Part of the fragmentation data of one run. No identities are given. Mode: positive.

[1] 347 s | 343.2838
79.0569 0.022 | 82.0655 0.039 | 86.0959 0.104 | 98.9761 0.024 | 124.9992 0.170 | 163.0781 0.035 | 184.0721 1.000 | 185.0782 0.045 |
236.2352 0.073 | 239.2389 0.028 | 256.2684 0.088 | 264.2686 0.892 | 265.2738 0.124 | 302.1495 0.164 | 327.0833 0.106 | 343.2865 0.369

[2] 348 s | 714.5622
184.0720 0.314 | 502.5048 0.029 | 542.4869 0.130 | 542.5123 0.032 | 573.4921 0.099 | 666.4827 0.289 | 667.4861 0.026 | 703.5776 1.000 |
704.5553 0.024 | 704.5769 0.072 | 714.5583 0.321

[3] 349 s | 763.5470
184.0725 0.154 | 185.0764 0.049 | 703.5835 0.025 | 704.5829 0.149 | 705.5828 1.000 | 725.5632 0.093 | 733.5349 0.053 | 763.5524 0.199

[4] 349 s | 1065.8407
184.0725 0.129 | 542.4918 0.035 | 666.4860 0.093 | 703.5770 1.000 | 704.5826 0.133 | 725.5563 0.639 | 726.5638 0.091 | 1065.8518 0.373

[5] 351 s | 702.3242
124.9994 0.047 | 184.0727 1.000 | 185.0794 0.074 | 282.2836 0.023 | 684.5591 0.070 | 685.5186 0.033 | 685.5647 0.109 | 700.3109 0.040

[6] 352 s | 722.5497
184.0716 0.006 | 280.2608 0.008 | 462.8001 0.007 | 502.5030 0.056 | 520.5098 0.057 | 521.5223 0.006 | 581.4844 0.005 | 682.4437 0.014 |
693.0088 0.048 | 693.5175 0.011 | 705.4764 0.005 | 720.2811 0.006 | 722.5468 1.000

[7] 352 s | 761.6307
184.0728 0.207 | 703.5765 1.000 | 761.6193 0.282

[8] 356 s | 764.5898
184.0728 0.249 | 337.2729 0.027 | 579.5347 0.028 | 623.5028 0.331 | 706.5406 1.000 | 725.5599 0.048 | 751.5714 0.043

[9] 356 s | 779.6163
146.9820 0.072 | 184.0727 0.126 | 574.4957 0.122 | 595.4714 0.138 | 596.4755 0.799 | 719.4677 0.083 | 720.4682 1.000

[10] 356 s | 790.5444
184.0726 0.045 | 369.3508 0.096 | 404.3877 0.043 | 585.4884 0.010 | 605.5415 0.017 | 607.4690 0.101 | 627.5324 0.008 | 649.5109 0.022 |
692.5011 0.006 | 731.4549 0.118 | 732.5589 0.028 | 751.5767 0.028 | 752.5807 0.027 | 764.4554 0.005 | 769.4797 0.007 | 778.5264 0.006 |
790.5466 1.000

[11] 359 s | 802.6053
146.9816 0.035 | 184.0724 0.260 | 219.1738 0.264 | 220.1777 0.106 | 597.4831 0.045 | 619.4703 0.789 | 743.4611 0.847 | 744.5601 1.000 |
785.5248 0.060

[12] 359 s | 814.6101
184.0722 0.137 | 627.5355 0.038 | 628.5375 0.048 | 629.5400 0.304 | 673.5208 0.037 | 756.5567 1.000

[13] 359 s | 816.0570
146.9824 0.048 | 184.0732 0.307 | 611.5128 0.079 | 621.5000 0.045 | 628.5283 0.050 | 633.4865 1.000 | 645.4893 0.083 | 756.5482 0.053 |
757.4788 0.988 | 757.5579 0.775 | 757.6041 0.067 | 758.5583 0.542 | 803.5118 0.059 | 804.5467 0.263 | 816.0469 0.617

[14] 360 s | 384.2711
71.0715 0.018 | 81.0688 0.025 | 86.0976 0.039 | 104.1049 0.036 | 118.9255 0.031 | 136.9297 0.033 | 162.9438 0.356 | 180.1875 0.028 |
180.9566 0.019 | 222.0104 0.031 | 222.0215 0.104 | 248.2435 0.022 | 252.1561 0.033 | 262.2495 0.045 | 262.2614 0.128 | 288.9398 0.024 |
301.1557 0.049 | 302.1420 0.150 | 302.1657 0.012 | 366.3329 0.040 | 375.2682 0.292 | 375.7604 0.109 | 384.2723 1.000

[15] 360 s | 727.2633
146.9833 0.025 | 184.0738 0.025 | 522.5262 0.039 | 543.5031 0.026 | 544.5062 0.457 | 586.4966 0.048 | 667.4753 0.021 | 668.4985 1.000

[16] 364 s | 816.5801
184.0725 0.245 | 185.0768 0.023 | 627.5264 0.035 | 758.5697 0.061 | 804.5547 0.022 | 806.5712 0.318 | 807.5726 0.589 | 808.5765 0.532 |
809.5821 0.248 | 816.5854 1.000

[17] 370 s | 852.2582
184.0719 0.067 | 221.0760 0.005 | 223.0688 0.010 | 341.0253 0.081 | 343.0226 0.012 | 355.0411 0.013 | 355.0739 0.189 | 356.0735 0.079 |
357.0558 0.068 | 357.0816 0.048 | 371.1006 0.120 | 372.0938 0.013 | 372.1282 0.023 | 373.0914 0.057 | 373.1088 0.020 | 429.1012 0.021 |
430.0804 0.044 | 431.0876 0.049 | 445.1210 0.036 | 446.1072 0.057 | 447.1273 0.021 | 504.1310 0.008 | 765.5485 0.019 | 782.5298 0.009 |
782.5554 0.019 | 792.5687 0.038 | 794.5408 0.047 | 794.5837 0.088 | 817.1701 0.019 | 817.2142 0.226 | 852.2526 1.000

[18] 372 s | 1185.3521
184.0761 0.085 | 621.4788 0.080 | 622.4984 0.024 | 745.4815 0.148 | 746.4851 0.044 | 758.5478 0.044 | 758.5849 0.044 | 780.5326 0.067 |
780.5770 0.085 | 781.5644 0.027 | 782.5696 0.545 | 783.5326 0.023 | 783.5809 0.532 | 784.5693 0.171 | 804.5562 1.000 | 805.5570 0.899 |
806.5493 0.216 | 806.5809 0.117 | 807.5625 0.042 | 830.5345 0.034 | 830.5673 0.034 | 854.5483 0.063 | 929.1273 0.029 | 1185.3373 0.792

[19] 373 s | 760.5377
86.0972 0.026 | 124.9997 0.063 | 184.0725 1.000 | 185.0754 0.565 | 186.0773 0.320 | 497.3439 0.022 | 498.3465 0.022 | 758.1516 0.114

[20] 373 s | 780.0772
146.9817 0.072 | 184.0736 0.405 | 185.0760 0.043 | 575.4982 0.159 | 597.4843 0.642 | 721.4774 1.000 | 758.5695 0.578 | 759.5714 0.893 |
760.5781 0.483

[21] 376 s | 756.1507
184.0725 1.000 | 185.0759 0.075

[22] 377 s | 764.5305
579.5353 1.000 | 623.5046 0.548 | 764.5356 0.611

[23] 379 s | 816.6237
184.0725 0.145 | 758.5681 1.000 | 808.5870 0.061

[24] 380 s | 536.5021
236.2392 0.044 | 250.2617 0.048 | 262.2516 0.554 | 280.2623 0.090 | 281.0601 0.024 | 415.0341 0.029 | 488.4832 0.048 | 500.4665 0.048 |
500.4967 0.072 | 518.4972 1.000 | 536.5037 0.256

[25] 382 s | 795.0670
184.0736 0.774 | 185.0772 0.079 | 186.0722 0.041 | 579.5350 0.070 | 580.5359 0.047 | 597.4811 0.055 | 601.5180 0.048 | 621.4874 0.056 |
623.5057 0.100 | 624.5219 0.042 | 625.5067 0.117 | 626.4975 0.042 | 653.5615 0.048 | 721.4782 0.043 | 721.5005 0.063 | 722.4709 0.053 |
745.4747 0.038 | 746.4844 0.038 | 747.4890 0.136 | 747.5194 0.083 | 758.5580 0.149 | 758.5992 0.049 | 759.5533 0.054 | 759.5776 0.233 |
780.5408 0.345 | 781.5469 0.160 | 781.5686 0.042 | 782.5661 0.279 | 783.5816 0.105 | 784.5838 1.000 | 785.5936 0.222 | 785.6325 0.084 |
786.5899 0.223 | 787.5786 0.053 | 787.6052 0.097 | 795.0710 0.219

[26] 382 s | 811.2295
184.0736 1.000 | 185.0763 0.372 | 186.0780 0.205

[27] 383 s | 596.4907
57.0743 0.066 | 165.0939 0.196 | 169.0525 0.107 | 179.1034 0.224 | 207.0989 0.324 | 207.1073 0.123 | 207.1190 0.051 | 209.1505 0.017 |
221.1228 0.183 | 225.1089 0.353 | 291.1572 0.180 | 291.1765 0.100 | 309.1725 0.386 | 327.1639 0.042 | 477.3965 0.307 | 533.4409 0.122 |
533.4584 0.081 | 533.4813 0.081 | 561.4343 0.083 | 561.4481 0.433 | 561.4645 0.083 | 561.4758 0.056 | 579.4446 0.579 | 579.4707 0.556 |
579.4948 0.198 | 596.4857 1.000

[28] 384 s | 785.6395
86.0969 0.042 | 124.9993 0.099 | 184.0721 1.000 | 184.9619 0.055 | 185.0745 0.393 | 496.3386 0.032 | 497.3415 0.037 | 602.5190 0.028 |
783.0839 0.205

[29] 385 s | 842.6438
184.0723 0.107 | 784.5842 1.000 | 842.6355 0.250

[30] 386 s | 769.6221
184.0729 0.174 | 185.0762 0.031 | 579.5393 0.108 | 580.5394 1.000 | 626.5223 0.061 | 627.5252 0.053 | 628.5272 0.306 | 752.5493 0.095 |
753.5862 0.022

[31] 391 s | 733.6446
124.9994 0.027 | 184.0732 1.000 | 185.0760 0.351 | 186.0776 0.147 | 715.6049 0.066 | 731.2713 0.027

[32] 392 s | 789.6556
184.0728 0.268 | 604.5374 0.034 | 605.5601 0.025 | 606.4896 0.079 | 729.5038 0.023 | 730.4881 0.370 | 731.6066 1.000 | 784.6053 0.034

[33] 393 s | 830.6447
184.0735 0.134 | 647.5007 0.096 | 771.4957 0.105 | 772.5870 1.000

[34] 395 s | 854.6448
184.0730 0.115 | 796.5834 1.000 | 854.6468 0.416

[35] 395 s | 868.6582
184.0727 0.100 | 810.6028 1.000 | 868.6532 0.265

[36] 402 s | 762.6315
86.0976 0.024 | 124.9995 0.064 | 184.0728 1.000 | 185.0758 0.564 | 186.0774 0.304 | 497.3435 0.021 | 760.1600 0.117

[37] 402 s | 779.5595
184.0709 0.055 | 478.3307 0.377 | 504.3480 0.495 | 505.3441 0.080 | 577.5221 0.230 | 578.5236 0.047 | 580.5469 0.088 | 596.5397 0.583 |
637.5398 0.084 | 638.4267 0.050 | 638.5468 0.300 | 651.4394 0.183 | 720.5286 1.000 | 739.4706 0.074 | 744.6226 0.063 | 760.5846 0.140 |
762.6072 0.088

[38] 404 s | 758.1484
124.9993 0.020 | 184.0728 1.000 | 185.0751 0.081 | 740.6184 0.020

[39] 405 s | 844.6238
184.0722 0.135 | 786.6011 1.000

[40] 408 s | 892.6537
184.0703 0.063 | 526.3188 0.048 | 577.5327 0.038 | 608.3259 0.028 | 656.3654 0.020 | 697.4300 0.021 | 810.6107 0.067 | 832.5709 0.098 |
834.6063 1.000 | 892.6442 0.225

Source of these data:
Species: Homo sapiens
Sample: material: plasma; clinical group: Pre-diabetic; method: reversed-phase LC-MS QTOF positive mode; neuropathy: Neuropathy
Project: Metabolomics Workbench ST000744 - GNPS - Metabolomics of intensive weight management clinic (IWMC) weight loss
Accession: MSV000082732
